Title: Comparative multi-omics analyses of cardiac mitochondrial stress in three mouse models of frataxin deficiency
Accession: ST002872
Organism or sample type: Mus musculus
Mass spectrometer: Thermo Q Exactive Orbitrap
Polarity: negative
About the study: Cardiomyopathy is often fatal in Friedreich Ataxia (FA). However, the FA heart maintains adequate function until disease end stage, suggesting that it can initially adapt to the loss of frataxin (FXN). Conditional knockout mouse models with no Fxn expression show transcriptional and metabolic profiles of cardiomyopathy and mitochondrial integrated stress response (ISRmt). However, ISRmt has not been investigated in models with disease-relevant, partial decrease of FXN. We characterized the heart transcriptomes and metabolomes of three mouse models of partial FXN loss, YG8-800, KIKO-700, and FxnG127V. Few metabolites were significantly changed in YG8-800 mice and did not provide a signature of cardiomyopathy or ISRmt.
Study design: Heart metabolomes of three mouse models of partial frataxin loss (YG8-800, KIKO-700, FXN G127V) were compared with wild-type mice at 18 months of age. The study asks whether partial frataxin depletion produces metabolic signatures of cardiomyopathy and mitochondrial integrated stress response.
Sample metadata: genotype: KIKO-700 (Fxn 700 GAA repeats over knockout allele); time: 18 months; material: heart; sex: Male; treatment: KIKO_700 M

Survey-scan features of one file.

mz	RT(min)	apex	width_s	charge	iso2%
273.966	12.20	1.7e4	5	-	-
448.113	12.22	9.4e4	14	-	-
127.999	12.22	8.3e4	14	-	-
404.024	12.22	6.4e4	9	-	-
250.973	12.22	5.1e4	18	-	-
116.934	12.22	2.9e4	214	-	-
154.975	12.22	2.8e4	17	-	-
332.075	12.22	2.6e4	13	-	-
145.025	12.22	1.5e4	12	-	-
85.004	12.22	1.4e4	10	-	-
366.067	12.24	4.8e4	12	-	-
169.062	12.24	3.3e4	122	-	-
440.047	12.24	3.3e4	6	-	-
593.077	12.24	3.2e4	8	-	-
197.045	12.24	1.7e4	28	-	-
128.074	12.24	1.5e4	17	-	-
119.024	12.24	1.4e4	6	-	-
119.031	12.24	1.3e4	18	-	-
351.047	12.26	2.6e4	6	-	-
632.100	12.26	2.0e4	6	-	-
373.029	12.26	1.9e4	6	-	-
384.078	12.26	1.9e4	8	-	-
113.989	12.26	1.7e4	8	-	-
303.033	12.28	5.5e4	18	-	-
192.991	12.28	2.8e4	26	-	-
307.996	12.28	2.5e4	9	-	-
125.900	12.28	2.1e4	15	-	-
534.064	12.28	1.6e4	6	-	-
178.972	12.28	1.4e4	8	-	-
443.046	12.30	4.4e4	9	-	-
314.013	12.30	3.0e4	10	-	-
515.055	12.30	2.8e4	10	-	-
659.039	12.30	2.6e4	5	-	-
294.083	12.30	2.3e4	14	-	-
211.025	12.30	2.0e4	8	-	-
277.057	12.30	1.9e4	12	-	-
163.061	12.30	1.8e4	14	-	-
273.038	12.30	1.5e4	8	-	-
189.040	12.30	1.4e4	17	-	-
128.018	12.30	1.4e4	12	-	-
210.033	12.32	6.8e4	22	-	-
120.981	12.32	6.1e4	12	-	-
637.058	12.32	4.7e4	10	-	-
89.027	12.32	3.4e4	23	-	-
177.048	12.32	2.0e4	9	-	-
598.035	12.32	1.8e4	9	-	-
177.034	12.32	1.8e4	9	-	-
191.028	12.32	1.7e4	12	-	-
466.110	12.32	1.7e4	6	-	-
149.988	12.35	2.6e4	26	-	-
100.987	12.35	1.7e4	8	-	-
136.015	12.35	1.7e4	36	-	-
132.982	12.35	1.4e4	19	-	-
613.139	12.37	1.2e5	13	1	-
165.040	12.37	1.1e5	18	-	-
99.006	12.37	8.5e4	55	-	-
127.999	12.37	7.4e4	14	-	-
448.004	12.37	5.2e4	13	-	-
409.043	12.37	5.1e4	18	-	-
387.117	12.37	4.3e4	17	-	-
391.032	12.37	3.5e4	17	-	-
203.067	12.37	2.9e4	17	-	-
112.012	12.37	2.7e4	27	-	-
361.018	12.37	2.2e4	8	-	-
453.065	12.37	2.2e4	9	-	-
508.011	12.37	1.9e4	12	-	-
299.006	12.37	1.7e4	9	-	-
152.071	12.37	1.5e4	14	-	-
166.062	12.37	1.3e4	12	-	-
83.014	12.39	3.7e4	22	-	-
128.031	12.39	3.1e4	14	-	-
435.054	12.39	3.0e4	10	-	-
130.998	12.39	2.3e4	17	-	-
223.020	12.39	2.0e4	17	-	-
121.004	12.39	1.6e4	32	-	-
116.043	12.39	1.5e4	23	-	-
253.050	12.41	6.2e4	15	-	-
194.906	12.41	2.8e4	17	-	-
558.077	12.41	2.5e4	5	-	-
177.032	12.41	2.5e4	100	-	-
290.945	12.41	1.6e4	13	-	-
239.140	12.41	1.5e4	17	-	-
153.067	12.41	1.4e4	17	-	-
85.029	12.43	1.1e5	22	-	-
134.895	12.43	7.1e4	28	-	-
127.004	12.43	6.3e4	390	-	-
628.055	12.43	4.5e4	9	-	-
193.024	12.43	4.0e4	18	-	-
261.016	12.43	2.6e4	9	-	-
136.892	12.43	2.4e4	17	-	-
168.991	12.43	2.0e4	12	-	-
228.944	12.43	1.6e4	9	-	-
369.021	12.45	1.1e5	6	-	-
150.001	12.45	3.5e4	36	-	-
539.066	12.45	3.4e4	5	-	-
774.068	12.45	3.0e4	9	-	-
186.041	12.45	2.7e4	15	-	-
147.035	12.45	1.7e4	14	-	-
181.050	12.45	1.4e4	24	-	-
421.039	12.48	7.8e4	6	-	-
439.049	12.48	4.5e4	6	-	-
116.983	12.48	4.1e4	36	-	-
519.053	12.48	2.9e4	6	-	-
131.023	12.48	1.9e4	15	-	-
145.087	12.48	1.8e4	20	-	-
166.054	12.48	1.7e4	42	-	-
112.056	12.48	1.6e4	14	-	-
188.035	12.48	1.6e4	13	-	-
207.014	12.50	1.1e5	15	-	-
695.086	12.50	5.8e4	10	-	-
466.998	12.50	4.6e4	9	-	-
427.053	12.50	4.4e4	21	-	-
100.961	12.50	3.6e4	61	-	-
124.051	12.50	3.2e4	412	-	-
204.999	12.50	2.5e4	21	-	-
322.000	12.52	1.2e5	6	-	-
485.101	12.52	7.0e4	11	-	-
396.000	12.52	6.3e4	5	-	-
341.004	12.52	5.7e4	8	-	-
564.975	12.52	5.3e4	11	-	-
252.018	12.52	4.7e4	10	-	-
662.951	12.52	4.0e4	6	-	-
231.027	12.52	3.4e4	9	-	-
242.047	12.52	3.4e4	8	-	-
146.013	12.52	2.9e4	95	-	-
337.011	12.52	2.7e4	5	-	-
738.983	12.52	2.2e4	6	-	-
402.995	12.54	1.0e5	5	-	-
298.069	12.54	1.0e5	14	-	-
366.960	12.54	7.9e4	6	-	-
523.998	12.54	6.7e4	13	-	-
236.957	12.54	6.6e4	11	-	-
738.947	12.54	4.1e4	9	-	-
447.021	12.54	4.0e4	5	-	-
128.010	12.54	3.2e4	60	-	-
76.012	12.54	2.4e4	62	-	-
640.970	12.56	6.4e4	9	-	-
157.087	12.56	6.2e4	414	-	-
237.988	12.56	5.9e4	15	-	-
189.051	12.56	5.2e4	13	-	-
424.965	12.56	5.0e4	13	-	-
126.056	12.56	3.5e4	58	-	-
150.042	12.56	3.4e4	27	-	-
202.072	12.56	3.3e4	44	-	-
141.056	12.56	3.2e4	360	-	-
115.051	12.56	3.1e4	317	-	-
199.022	12.56	3.0e4	7	-	-
664.915	12.56	2.9e4	6	-	-
353.051	12.56	2.6e4	9	-	-
159.102	12.56	2.6e4	60	-	-
160.061	12.56	2.4e4	113	-	-
208.054	12.56	2.3e4	22	-	-
155.071	12.56	2.2e4	378	-	-
125.044	12.56	2.2e4	23	-	-
138.980	12.58	9.9e4	14	-	-
176.927	12.58	6.2e4	7	-	-
236.978	12.58	6.1e4	16	-	-
154.975	12.58	4.3e4	11	-	-
182.046	12.58	4.0e4	60	-	-
165.055	12.58	2.4e4	41	-	-
96.994	12.60	1.1e5	10	-	-
446.020	12.60	1.0e5	11	-	-
398.886	12.60	9.0e4	16	-	-
135.031	12.60	7.4e4	11	-	-
96.975	12.60	4.7e4	20	-	-
301.080	12.60	4.5e4	9	-	-
273.038	12.60	3.5e4	11	-	-
840.306	12.60	3.4e4	9	-	-
308.057	12.60	3.2e4	68	-	-
396.046	12.60	3.0e4	6	-	-
326.110	12.62	1.1e5	289	-	-
444.032	12.62	5.7e4	36	-	-
496.863	12.62	3.7e4	18	-	-
187.001	12.62	3.3e4	8	-	-
180.066	12.62	3.1e4	79	-	-
448.911	12.62	3.0e4	6	-	-
490.881	12.62	2.7e4	10	-	-
80.963	12.62	2.6e4	9	-	-
403.555	12.62	1.6e4	9	-	-
73.233	12.62	1.5e4	17	-	-
203.103	12.64	1.3e5	15	-	-
782.807	12.64	7.3e4	10	-	-
117.011	12.64	7.1e4	14	-	-
322.044	12.64	7.0e4	16	-	-
131.091	12.64	4.0e4	48	-	-
436.827	12.64	3.9e4	19	-	-
420.021	12.64	3.9e4	9	-	-
742.331	12.64	3.3e4	11	-	-
188.056	12.64	2.3e4	18	-	-
684.830	12.66	1.1e5	14	-	-
176.942	12.66	7.0e4	14	-	-
117.055	12.66	6.6e4	22	-	-
392.904	12.66	4.7e4	18	-	-
118.025	12.66	4.4e4	14	-	-
889.295	12.66	4.0e4	5	-	-
880.784	12.66	3.6e4	10	-	-
296.895	12.66	2.9e4	9	-	-
338.988	12.66	2.7e4	9	-	-
238.981	12.66	2.6e4	36	-	-
172.098	12.66	2.3e4	156	-	-
